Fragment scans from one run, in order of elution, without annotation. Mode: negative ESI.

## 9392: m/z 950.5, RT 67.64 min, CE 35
491.3 : 14
626.9 : 10
653.4 : 9
654.5 : 88
739.7 : 7
912.7 : 100
914.7 : 44
931.2 : 6

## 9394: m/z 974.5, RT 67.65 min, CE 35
826.8 : 100
827.6 : 45
882.6 : 97

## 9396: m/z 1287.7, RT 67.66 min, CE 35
923.8 : 13
993.1 : 100
1267.0 : 36

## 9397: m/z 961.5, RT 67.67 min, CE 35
508.7 : 19
566.2 : 28
567.6 : 26
743.4 : 39
767.5 : 19
848.6 : 51
849.6 : 100
878.6 : 20
901.5 : 59
925.6 : 24

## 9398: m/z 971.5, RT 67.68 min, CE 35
686.6 : 84
881.8 : 35
911.7 : 100
912.6 : 31
971.6 : 29

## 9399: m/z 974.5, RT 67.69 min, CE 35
678.5 : 92
700.5 : 100
884.4 : 52
956.5 : 50

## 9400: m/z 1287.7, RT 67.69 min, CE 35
1252.7 : 100

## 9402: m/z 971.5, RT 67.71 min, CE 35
499.4 : 29
512.0 : 10
639.3 : 22
912.5 : 100
934.3 : 74

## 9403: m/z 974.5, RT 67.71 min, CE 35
337.2 : 54
538.4 : 100
678.6 : 48
828.5 : 85

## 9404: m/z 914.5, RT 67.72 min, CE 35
458.5 : 16
459.5 : 18
527.5 : 13
615.5 : 14
616.6 : 16
617.5 : 40
705.6 : 18
851.5 : 25
895.4 : 100
896.5 : 36

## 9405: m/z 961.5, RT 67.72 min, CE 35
665.7 : 27
724.3 : 59
725.4 : 100
821.5 : 27
848.6 : 36
849.6 : 54
881.4 : 28
884.5 : 26
899.7 : 29
901.7 : 43

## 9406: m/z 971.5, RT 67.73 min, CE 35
502.3 : 50
911.5 : 100
912.6 : 29

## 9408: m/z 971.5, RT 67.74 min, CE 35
469.5 : 26
603.7 : 44
735.5 : 100
881.4 : 19
912.1 : 12

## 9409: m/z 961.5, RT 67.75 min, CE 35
566.3 : 64
724.6 : 87
725.6 : 45
780.0 : 26
816.6 : 38
848.4 : 100
849.5 : 60
898.6 : 26
901.5 : 57
925.5 : 50

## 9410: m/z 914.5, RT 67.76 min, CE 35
459.5 : 15
527.4 : 12
616.5 : 23
617.5 : 37
618.4 : 12
705.5 : 21
851.6 : 20
852.6 : 15
895.5 : 100
896.5 : 26

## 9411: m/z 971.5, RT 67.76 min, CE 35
809.4 : 100

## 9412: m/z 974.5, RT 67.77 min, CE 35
937.8 : 100

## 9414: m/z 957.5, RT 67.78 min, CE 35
936.1 : 100

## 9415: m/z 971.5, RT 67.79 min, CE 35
539.6 : 17
747.6 : 89
884.9 : 20
910.7 : 100
911.8 : 70
953.6 : 49

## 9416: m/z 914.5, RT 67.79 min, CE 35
457.3 : 18
458.5 : 17
527.4 : 13
615.3 : 16
616.4 : 21
617.5 : 48
705.5 : 19
851.5 : 26
895.5 : 100
896.5 : 32

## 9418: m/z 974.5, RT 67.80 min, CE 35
517.0 : 88
679.5 : 55
686.5 : 29
732.5 : 95
911.6 : 100

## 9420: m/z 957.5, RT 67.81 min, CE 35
641.7 : 66
794.6 : 100

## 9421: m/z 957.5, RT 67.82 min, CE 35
466.7 : 53
615.2 : 51
714.8 : 100
722.2 : 19
787.5 : 43
941.0 : 29

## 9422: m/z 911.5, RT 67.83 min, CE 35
437.3 : 21
457.4 : 47
497.5 : 9
525.5 : 38
597.4 : 14
615.5 : 77
703.6 : 17
765.5 : 17
849.7 : 36
893.4 : 100

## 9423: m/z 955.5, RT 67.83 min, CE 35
405.0 : 9
935.6 : 100

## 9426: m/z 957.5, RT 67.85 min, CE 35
375.2 : 100

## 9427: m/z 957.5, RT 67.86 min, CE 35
526.5 : 100

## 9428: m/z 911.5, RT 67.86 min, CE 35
437.3 : 15
457.5 : 43
525.4 : 18
597.5 : 7
615.5 : 100
703.4 : 34
721.4 : 10
765.5 : 35
849.6 : 31
893.4 : 99

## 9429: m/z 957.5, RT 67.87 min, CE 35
540.3 : 23
544.3 : 30
565.9 : 27
708.4 : 40
745.2 : 100
766.3 : 22
798.8 : 42
848.5 : 48
897.6 : 42

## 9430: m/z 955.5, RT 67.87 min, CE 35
523.5 : 31
747.3 : 21
793.8 : 89
829.1 : 24
892.8 : 10
935.7 : 100

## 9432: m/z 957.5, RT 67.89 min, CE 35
404.2 : 40
525.2 : 29
596.4 : 100
714.6 : 19
937.5 : 31

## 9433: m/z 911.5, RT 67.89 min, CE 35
437.3 : 15
457.4 : 36
525.5 : 29
553.5 : 7
615.4 : 64
703.4 : 14
721.5 : 7
765.4 : 12
849.5 : 26
893.5 : 100

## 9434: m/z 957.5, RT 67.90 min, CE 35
465.3 : 48
566.5 : 35
591.3 : 29
723.7 : 49
827.4 : 40
848.6 : 30
898.9 : 98
916.7 : 35
923.4 : 100
930.5 : 29

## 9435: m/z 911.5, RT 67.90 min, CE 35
437.4 : 24
457.5 : 34
525.5 : 40
615.5 : 100
616.5 : 71
703.5 : 27
849.5 : 30
850.5 : 41
893.5 : 92
894.5 : 98

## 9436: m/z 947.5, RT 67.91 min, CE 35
687.5 : 3
911.5 : 100

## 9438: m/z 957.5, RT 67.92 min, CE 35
467.5 : 62
524.5 : 30
778.5 : 29
842.7 : 28
847.5 : 46
874.6 : 100
896.7 : 29
900.4 : 54

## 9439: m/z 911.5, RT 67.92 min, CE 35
457.4 : 36
458.4 : 29
525.5 : 29
615.5 : 95
616.4 : 56
703.4 : 25
849.5 : 27
850.6 : 38
893.5 : 65
894.5 : 100

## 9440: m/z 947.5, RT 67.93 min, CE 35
561.3 : 32
607.5 : 12
754.6 : 25
801.5 : 10
904.7 : 80
911.6 : 100

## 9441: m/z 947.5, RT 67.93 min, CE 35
652.1 : 3
802.1 : 4
912.5 : 100

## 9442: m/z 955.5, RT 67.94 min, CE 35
407.3 : 25
437.6 : 34
481.4 : 58
495.9 : 29
505.9 : 30
599.5 : 100
793.4 : 61
923.9 : 24
935.5 : 52
938.0 : 26

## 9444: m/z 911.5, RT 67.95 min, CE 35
457.4 : 40
525.4 : 29
615.4 : 65
616.4 : 49
703.4 : 36
704.5 : 19
849.4 : 31
850.5 : 29
893.5 : 100
894.6 : 98

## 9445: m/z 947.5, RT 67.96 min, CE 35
460.6 : 5
651.7 : 5
797.5 : 5
801.6 : 8
867.2 : 5
904.4 : 11
911.6 : 100
929.1 : 9

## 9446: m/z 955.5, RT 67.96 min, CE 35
329.4 : 37
391.4 : 53
495.4 : 64
499.4 : 24
523.5 : 21
613.6 : 100
793.6 : 70
879.9 : 31
895.3 : 32
935.9 : 94

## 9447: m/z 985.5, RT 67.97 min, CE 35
880.4 : 100
881.6 : 55
909.5 : 6
911.5 : 86
912.2 : 5
924.6 : 12
942.5 : 4
943.4 : 7
947.7 : 7
949.5 : 7

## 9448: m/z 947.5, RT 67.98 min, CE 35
912.7 : 100

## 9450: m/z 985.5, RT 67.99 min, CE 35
529.1 : 4
572.7 : 4
879.7 : 11
880.6 : 76
881.6 : 47
911.5 : 100
924.9 : 15
925.5 : 4
941.3 : 4
949.7 : 7

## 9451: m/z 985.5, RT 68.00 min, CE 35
629.8 : 11
744.9 : 9
880.0 : 22
881.6 : 88
882.5 : 21
910.6 : 22
911.8 : 58
912.6 : 100
927.5 : 9
955.6 : 12

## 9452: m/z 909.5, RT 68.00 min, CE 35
435.4 : 20
455.5 : 31
523.6 : 30
569.4 : 19
595.2 : 8
613.5 : 49
701.3 : 9
763.5 : 27
847.5 : 16
891.5 : 100

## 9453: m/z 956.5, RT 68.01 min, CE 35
465.4 : 9
481.5 : 33
498.2 : 95
524.6 : 10
589.4 : 13
826.5 : 49
917.2 : 100
936.9 : 31
938.7 : 30

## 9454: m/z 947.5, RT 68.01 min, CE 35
460.3 : 10
652.5 : 15
710.5 : 18
784.4 : 6
861.6 : 12
905.5 : 27
912.5 : 100

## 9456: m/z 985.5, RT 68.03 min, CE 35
689.8 : 4
839.7 : 8
880.9 : 6
881.5 : 38
896.4 : 10
909.6 : 5
911.6 : 100
947.4 : 8
949.3 : 12
965.3 : 4

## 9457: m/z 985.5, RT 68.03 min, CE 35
460.5 : 30
527.3 : 9
881.9 : 35
882.7 : 18
900.2 : 5
912.6 : 100
925.5 : 8
927.4 : 14
948.6 : 6

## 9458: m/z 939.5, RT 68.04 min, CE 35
407.4 : 12
435.4 : 23
455.4 : 53
523.5 : 53
595.4 : 29
613.4 : 43
731.5 : 38
793.6 : 34
877.6 : 20
921.5 : 100

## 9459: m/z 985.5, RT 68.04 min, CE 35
487.3 : 9
716.6 : 15
876.4 : 12
882.8 : 30
911.7 : 100
913.5 : 17
941.0 : 12
944.0 : 17
947.5 : 12
969.5 : 8

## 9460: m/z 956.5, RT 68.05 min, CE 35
435.2 : 7
455.6 : 19
497.3 : 37
524.6 : 11
628.5 : 12
795.9 : 25
893.6 : 39
936.6 : 100
937.6 : 45

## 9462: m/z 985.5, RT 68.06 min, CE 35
501.7 : 19
802.2 : 42
881.5 : 53
912.7 : 100
926.6 : 18
927.4 : 25
943.4 : 90
944.4 : 27
950.4 : 18
968.3 : 22

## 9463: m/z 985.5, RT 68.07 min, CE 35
854.9 : 26
882.5 : 83
883.6 : 20
907.9 : 38
911.1 : 14
911.7 : 100
913.5 : 82
946.7 : 47
951.4 : 85
957.2 : 98

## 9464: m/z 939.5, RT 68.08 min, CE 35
407.4 : 15
435.5 : 12
455.5 : 30
523.5 : 34
595.3 : 18
613.5 : 50
731.5 : 19
793.5 : 28
877.4 : 21
921.5 : 100

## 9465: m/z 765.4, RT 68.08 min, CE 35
383.4 : 5
409.2 : 4
425.3 : 9
437.5 : 31
457.5 : 78
497.4 : 6
525.5 : 14
553.5 : 8
615.5 : 100
633.4 : 43

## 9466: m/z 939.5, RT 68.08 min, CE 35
455.4 : 50
523.4 : 56
524.5 : 35
595.4 : 32
613.5 : 54
614.5 : 42
731.5 : 29
793.5 : 34
921.5 : 100
922.6 : 92

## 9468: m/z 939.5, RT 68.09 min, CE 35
407.5 : 11
435.4 : 19
455.5 : 24
523.5 : 47
595.5 : 21
613.5 : 35
731.5 : 23
793.5 : 29
877.5 : 32
921.5 : 100

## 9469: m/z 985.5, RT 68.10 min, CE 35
616.1 : 39
691.3 : 28
854.6 : 31
876.3 : 44
882.4 : 39
907.4 : 26
911.6 : 100
913.6 : 71
928.6 : 34
968.9 : 28

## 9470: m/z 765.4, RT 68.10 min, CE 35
425.5 : 11
437.4 : 43
455.5 : 6
457.4 : 79
497.5 : 6
525.6 : 13
553.5 : 9
597.5 : 5
615.5 : 100
633.6 : 74

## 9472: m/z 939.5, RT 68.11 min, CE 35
455.4 : 35
523.5 : 41
595.4 : 25
613.5 : 30
614.5 : 25
731.5 : 28
793.5 : 26
794.5 : 24
921.5 : 100
922.4 : 72

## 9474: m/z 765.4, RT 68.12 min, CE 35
437.5 : 27
457.5 : 63
497.6 : 6
507.4 : 5
525.6 : 24
553.3 : 10
571.6 : 8
615.6 : 100
633.6 : 56
755.8 : 6

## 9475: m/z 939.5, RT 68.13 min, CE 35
455.5 : 61
523.5 : 50
524.6 : 32
613.5 : 62
614.6 : 28
731.4 : 34
793.5 : 51
877.5 : 33
921.5 : 100
922.5 : 98

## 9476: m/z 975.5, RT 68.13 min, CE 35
743.6 : 22
794.3 : 25
803.5 : 45
845.6 : 70
883.6 : 22
911.7 : 77
913.3 : 76
915.6 : 53
937.6 : 35
939.5 : 100

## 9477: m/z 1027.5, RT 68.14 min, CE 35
912.0 : 8
937.6 : 100
968.7 : 54
981.4 : 37
991.1 : 16

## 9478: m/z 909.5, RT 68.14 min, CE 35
407.4 : 11
435.4 : 19
455.5 : 39
523.4 : 24
569.3 : 21
613.4 : 33
701.6 : 16
763.5 : 22
849.6 : 13
891.5 : 100

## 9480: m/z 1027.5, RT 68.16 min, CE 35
911.7 : 41
983.6 : 100
990.8 : 15

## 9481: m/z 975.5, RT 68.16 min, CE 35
729.5 : 8
795.5 : 8
822.7 : 8
828.4 : 8
891.5 : 9
911.6 : 17
912.7 : 9
915.5 : 15
939.7 : 100
945.0 : 10

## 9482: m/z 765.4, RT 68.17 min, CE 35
410.5 : 14
438.4 : 29
457.6 : 54
458.6 : 34
525.3 : 13
553.4 : 16
615.5 : 100
616.5 : 60
633.5 : 81
634.6 : 58

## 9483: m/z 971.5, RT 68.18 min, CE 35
453.4 : 22
585.4 : 23
675.6 : 12
787.5 : 11
909.6 : 34
911.5 : 100
912.7 : 24
927.9 : 12
933.8 : 26
935.8 : 17

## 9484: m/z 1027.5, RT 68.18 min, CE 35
778.9 : 6
832.5 : 4
948.6 : 8
969.5 : 9
984.6 : 11
990.5 : 8
992.5 : 100
993.7 : 3

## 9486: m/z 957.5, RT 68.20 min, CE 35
525.2 : 41
585.7 : 42
615.0 : 39
625.2 : 64
777.5 : 100
795.5 : 58
894.7 : 75
898.5 : 67
913.3 : 49
939.4 : 56

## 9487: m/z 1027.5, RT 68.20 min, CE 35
703.0 : 24
737.3 : 25
777.4 : 21
858.8 : 48
969.3 : 44
979.0 : 100

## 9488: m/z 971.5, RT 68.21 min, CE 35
539.6 : 10
629.5 : 25
747.5 : 29
787.5 : 29
809.8 : 10
909.4 : 26
911.6 : 100
935.3 : 17
953.1 : 45
953.8 : 18

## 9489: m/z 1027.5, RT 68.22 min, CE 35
365.5 : 12
607.3 : 18
788.6 : 37
929.6 : 21
938.9 : 18
948.6 : 12
965.6 : 30
984.5 : 100
992.5 : 71
1010.4 : 15

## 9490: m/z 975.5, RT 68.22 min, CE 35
417.1 : 4
679.1 : 5
813.1 : 3
828.3 : 7
911.4 : 22
916.3 : 10
937.8 : 6
939.5 : 100
947.7 : 11
958.0 : 7

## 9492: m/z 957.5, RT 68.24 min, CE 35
437.4 : 100
465.2 : 57
524.7 : 60
525.6 : 40
564.2 : 38
795.7 : 49
843.3 : 22
895.5 : 42
898.4 : 37
935.2 : 34

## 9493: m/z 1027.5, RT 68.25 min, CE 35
912.3 : 23
968.6 : 18
969.4 : 9
983.3 : 23
984.5 : 100
992.8 : 28
1006.9 : 27
1010.0 : 40
1010.8 : 9

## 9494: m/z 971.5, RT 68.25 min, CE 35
453.7 : 26
539.7 : 19
629.4 : 21
809.5 : 33
891.6 : 14
909.7 : 40
911.6 : 100
912.4 : 29
913.6 : 21
933.7 : 31

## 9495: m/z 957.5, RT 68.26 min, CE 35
465.4 : 18
586.7 : 4
598.4 : 17
627.5 : 5
713.7 : 5
749.5 : 4
777.5 : 15
895.6 : 5
898.9 : 13
899.5 : 100

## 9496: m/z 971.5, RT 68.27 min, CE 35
539.6 : 12
540.8 : 24
553.5 : 13
788.7 : 28
892.4 : 38
910.4 : 16
912.7 : 100
913.6 : 13
934.3 : 33
954.3 : 31

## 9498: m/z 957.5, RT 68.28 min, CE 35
436.4 : 31
467.4 : 24
524.5 : 78
525.8 : 34
597.1 : 40
795.7 : 24
894.3 : 26
895.1 : 28
898.2 : 57
939.4 : 100

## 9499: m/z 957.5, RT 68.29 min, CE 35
465.6 : 34
616.7 : 16
726.6 : 35
775.9 : 19
778.6 : 13
828.6 : 43
860.2 : 28
895.6 : 17
899.4 : 100
914.9 : 22

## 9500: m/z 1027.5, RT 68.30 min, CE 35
437.2 : 9
511.7 : 7
737.8 : 5
770.2 : 11
883.3 : 8
898.2 : 11
909.9 : 5
969.8 : 7
985.7 : 24
993.5 : 100

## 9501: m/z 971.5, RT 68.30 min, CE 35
630.5 : 51
706.4 : 33
790.6 : 73
892.5 : 100
910.6 : 67
912.6 : 99
913.5 : 75
914.1 : 48
928.5 : 32
936.3 : 37

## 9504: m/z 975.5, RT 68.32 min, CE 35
911.8 : 3
912.5 : 5
939.6 : 67
940.7 : 100
941.5 : 13
957.5 : 7
958.7 : 5

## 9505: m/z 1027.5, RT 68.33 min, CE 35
382.1 : 21
667.3 : 9
892.5 : 13
912.6 : 18
914.7 : 5
955.4 : 27
985.6 : 11
991.4 : 15
993.4 : 100

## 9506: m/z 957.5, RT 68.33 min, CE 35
473.6 : 14
597.5 : 27
777.4 : 64
822.4 : 15
896.7 : 86
899.5 : 100
914.6 : 17
922.3 : 37
940.1 : 13
940.9 : 20

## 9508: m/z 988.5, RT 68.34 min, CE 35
762.7 : 19
781.7 : 14
908.5 : 50
917.3 : 18
925.4 : 100
927.4 : 13
928.7 : 24
950.5 : 15
966.5 : 17
969.6 : 26

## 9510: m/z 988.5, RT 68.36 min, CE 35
488.5 : 25
635.7 : 23
721.9 : 31
805.4 : 37
876.5 : 41
908.8 : 44
925.4 : 100
944.6 : 42
945.7 : 46
957.4 : 41

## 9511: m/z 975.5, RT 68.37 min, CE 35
422.5 : 10
877.5 : 9
939.1 : 8
939.8 : 80
940.8 : 100
959.2 : 14

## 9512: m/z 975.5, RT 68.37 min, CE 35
939.5 : 100
940.5 : 53
941.6 : 54

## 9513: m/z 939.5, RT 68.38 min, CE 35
456.4 : 21
523.6 : 23
524.4 : 40
614.5 : 41
615.5 : 22
732.5 : 41
878.5 : 46
879.6 : 37
922.4 : 100
923.5 : 53

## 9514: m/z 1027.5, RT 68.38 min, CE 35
634.2 : 6
768.6 : 5
873.4 : 8
939.5 : 20
961.5 : 21
985.6 : 8
991.4 : 5
993.4 : 100

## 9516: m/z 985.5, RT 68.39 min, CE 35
687.5 : 19
734.6 : 22
880.2 : 31
881.1 : 100
881.8 : 35
924.7 : 13
942.5 : 68
943.7 : 48
966.4 : 20
967.6 : 17

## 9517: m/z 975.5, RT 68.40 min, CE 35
939.9 : 19
940.6 : 100

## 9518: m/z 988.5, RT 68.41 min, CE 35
315.2 : 33
416.4 : 100
606.4 : 39
708.7 : 46
773.3 : 29
837.7 : 47
876.4 : 62
896.0 : 91
908.5 : 80
944.0 : 58

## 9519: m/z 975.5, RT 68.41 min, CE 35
651.4 : 9
831.2 : 14
939.5 : 100
940.6 : 13
941.6 : 68
960.7 : 3

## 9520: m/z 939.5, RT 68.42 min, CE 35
456.4 : 17
524.5 : 37
613.3 : 17
614.4 : 38
732.5 : 43
733.6 : 18
878.5 : 49
879.6 : 34
922.4 : 100
923.5 : 71

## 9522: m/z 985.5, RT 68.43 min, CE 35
376.6 : 11
465.3 : 12
526.7 : 9
615.5 : 10
734.4 : 13
880.6 : 100
881.6 : 40
924.4 : 16
942.6 : 47
967.6 : 10

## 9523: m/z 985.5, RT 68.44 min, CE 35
720.4 : 56
735.4 : 14
881.5 : 34
882.6 : 20
943.8 : 100
944.5 : 13
956.6 : 50
966.7 : 20
968.2 : 63
968.9 : 51

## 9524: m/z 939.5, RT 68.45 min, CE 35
435.5 : 15
455.5 : 22
523.6 : 49
595.4 : 13
613.5 : 46
731.5 : 55
793.6 : 29
877.1 : 8
877.7 : 41
921.6 : 100

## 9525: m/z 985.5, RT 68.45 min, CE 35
532.2 : 40
618.7 : 53
876.5 : 39
882.5 : 42
883.6 : 65
907.2 : 46
907.9 : 50
928.6 : 66
944.9 : 32
968.6 : 100

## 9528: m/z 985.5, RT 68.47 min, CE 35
425.2 : 28
457.2 : 21
733.5 : 16
734.6 : 23
753.8 : 18
833.7 : 21
880.3 : 100
881.6 : 78
942.7 : 59
966.6 : 37

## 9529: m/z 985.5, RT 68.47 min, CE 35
618.6 : 54
626.7 : 31
874.6 : 69
881.5 : 98
882.5 : 23
912.8 : 81
924.5 : 39
926.6 : 62
943.8 : 100
944.5 : 41

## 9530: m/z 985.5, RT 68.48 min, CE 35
458.4 : 24
618.2 : 19
697.6 : 14
745.5 : 39
813.1 : 13
926.9 : 100

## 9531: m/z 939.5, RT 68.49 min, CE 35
435.4 : 14
455.4 : 27
523.5 : 37
595.3 : 24
613.4 : 48
731.5 : 61
749.6 : 14
793.5 : 13
877.5 : 60
921.5 : 100

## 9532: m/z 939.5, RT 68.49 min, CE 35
455.4 : 40
523.5 : 50
613.4 : 71
614.5 : 23
731.4 : 37
732.5 : 32
877.5 : 73
878.6 : 49
921.5 : 100
922.4 : 74

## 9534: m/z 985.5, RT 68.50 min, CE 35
526.6 : 34
553.9 : 28
644.6 : 56
734.3 : 42
803.7 : 36
806.1 : 67
840.6 : 30
943.4 : 26
944.7 : 100

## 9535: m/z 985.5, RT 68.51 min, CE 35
514.3 : 35
525.6 : 33
570.8 : 14
604.5 : 14
644.6 : 74
723.3 : 20
882.9 : 47
900.5 : 62
907.7 : 100
926.6 : 46

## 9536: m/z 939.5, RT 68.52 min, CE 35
407.6 : 13
455.5 : 42
523.5 : 40
595.5 : 28
613.5 : 56
731.5 : 45
749.5 : 16
793.7 : 28
877.6 : 87
921.5 : 100

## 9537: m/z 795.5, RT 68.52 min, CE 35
337.3 : 6
409.3 : 5
437.4 : 21
457.5 : 40
497.5 : 5
525.5 : 31
553.6 : 5
597.7 : 5
615.5 : 100
633.3 : 10

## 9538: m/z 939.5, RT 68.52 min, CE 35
455.4 : 42
523.4 : 55
613.5 : 57
614.5 : 42
731.4 : 55
732.6 : 40
877.6 : 76
878.5 : 62
921.5 : 98
922.6 : 100

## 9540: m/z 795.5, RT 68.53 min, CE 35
425.4 : 5
437.4 : 23
438.4 : 4
457.6 : 31
469.5 : 4
497.5 : 5
499.4 : 4
525.5 : 19
615.5 : 100
633.7 : 11

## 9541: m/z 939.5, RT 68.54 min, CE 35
455.4 : 32
523.5 : 49
595.5 : 26
613.5 : 43
731.5 : 45
732.5 : 27
877.5 : 58
878.6 : 37
921.4 : 100
922.5 : 72

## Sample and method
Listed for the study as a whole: food metagenome, blank sample
Mass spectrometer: LTQ-FT (Thermo Fisher Scientific)
Sample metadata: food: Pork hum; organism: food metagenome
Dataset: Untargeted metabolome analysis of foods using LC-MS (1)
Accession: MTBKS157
